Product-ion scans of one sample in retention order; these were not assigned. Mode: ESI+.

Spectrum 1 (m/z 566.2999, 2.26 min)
# abundant [>30%]
566.294
# less abundant [10-30%]
251.121 / 252.123
# low abundance [<10%]
115.093 / 116.073 / 120.084 / 153.056 / 187.071 / 203.073 / 274.086 / 294.007 / 310.132 / 316.098 / 337.104 / 339.181 / 355.052 / 434.190 / 450.261

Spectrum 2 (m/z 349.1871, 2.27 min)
# abundant [>30%]
349.183
# less abundant [10-30%]
185.083
# low abundance [<10%]
96.042 / 129.102 / 132.046 / 136.093 / 139.019 / 159.129 / 169.104 / 186.081 / 186.123 / 194.943 / 229.053 / 281.052 / 284.033 / 296.186 / 305.128 / 307.954

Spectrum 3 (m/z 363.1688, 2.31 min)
# abundant [>30%]
105.036 / 107.051 / 115.055 / 120.086 / 135.067 / 140.069 / 141.064 / 145.051 / 164.078 / 167.068 / 201.129 / 244.099 / 263.151 / 272.059 / 282.102 / 302.062 / 304.184 / 323.089

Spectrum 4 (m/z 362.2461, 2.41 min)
# abundant [>30%]
105.034 / 163.077 / 164.080 / 223.106 / 362.242
# less abundant [10-30%]
120.084 / 121.091 / 123.043 / 129.104 / 139.134 / 189.133 / 193.110 / 198.112 / 217.111 / 257.174 / 298.194 / 338.204 / 342.381

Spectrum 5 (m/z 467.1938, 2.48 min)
# abundant [>30%]
467.189
# less abundant [10-30%]
465.185
# low abundance [<10%]
110.067 / 120.080 / 136.079 / 155.082 / 199.003 / 203.079 / 215.059 / 256.164 / 305.138 / 313.122 / 432.249 / 444.127 / 447.262 / 449.190 / 457.261 / 464.140

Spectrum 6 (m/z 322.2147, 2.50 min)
# abundant [>30%]
322.213
# low abundance [<10%]
129.103 / 151.087 / 157.096 / 193.060 / 217.070 / 222.057 / 225.161 / 233.118 / 236.980 / 239.053 / 256.832 / 260.198 / 264.158 / 299.204 / 300.140 / 320.139 / 320.165

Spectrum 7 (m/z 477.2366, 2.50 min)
# abundant [>30%]
477.230
# less abundant [10-30%]
132.101 / 211.072 / 295.105
# low abundance [<10%]
133.085 / 156.076 / 168.957 / 205.096 / 214.145 / 245.101 / 263.128 / 267.160 / 383.075 / 406.945 / 409.162 / 417.062 / 429.703 / 462.189

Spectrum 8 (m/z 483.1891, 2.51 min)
# abundant [>30%]
483.183
# less abundant [10-30%]
137.059 / 396.240
# low abundance [<10%]
109.103 / 127.076 / 152.078 / 158.905 / 159.078 / 250.076 / 265.094 / 285.117 / 297.130 / 304.016 / 315.113 / 340.125 / 414.152 / 452.208 / 480.681

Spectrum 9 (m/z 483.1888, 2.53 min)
# abundant [>30%]
483.185
# less abundant [10-30%]
137.059 / 315.121
# low abundance [<10%]
137.080 / 158.122 / 168.056 / 190.080 / 205.081 / 220.039 / 241.084 / 283.095 / 297.108 / 316.125 / 348.121 / 405.455 / 410.736 / 430.808 / 440.456

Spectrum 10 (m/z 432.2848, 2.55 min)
# abundant [>30%]
177.112 / 415.254
# less abundant [10-30%]
133.086 / 221.138 / 265.166 / 371.228 / 416.257
# low abundance [<10%]
115.036 / 118.952 / 179.119 / 222.146 / 239.148 / 266.163 / 283.175 / 299.178 / 327.202 / 328.204 / 417.263

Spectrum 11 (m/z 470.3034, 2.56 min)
# abundant [>30%]
229.156
# less abundant [10-30%]
230.156 / 242.149
# low abundance [<10%]
107.012 / 137.027 / 137.073 / 167.147 / 180.086 / 208.098 / 212.142 / 225.132 / 226.108 / 243.156 / 264.087 / 368.179 / 376.213 / 425.202 / 461.690

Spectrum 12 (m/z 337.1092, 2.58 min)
# abundant [>30%]
337.105
# less abundant [10-30%]
335.141
# low abundance [<10%]
99.936 / 110.069 / 119.047 / 139.113 / 175.042 / 187.147 / 203.065 / 224.139 / 259.084 / 263.141 / 282.694 / 291.102

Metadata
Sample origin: Homo sapiens
Instrument: maXis
Material: skin swab
Dataset: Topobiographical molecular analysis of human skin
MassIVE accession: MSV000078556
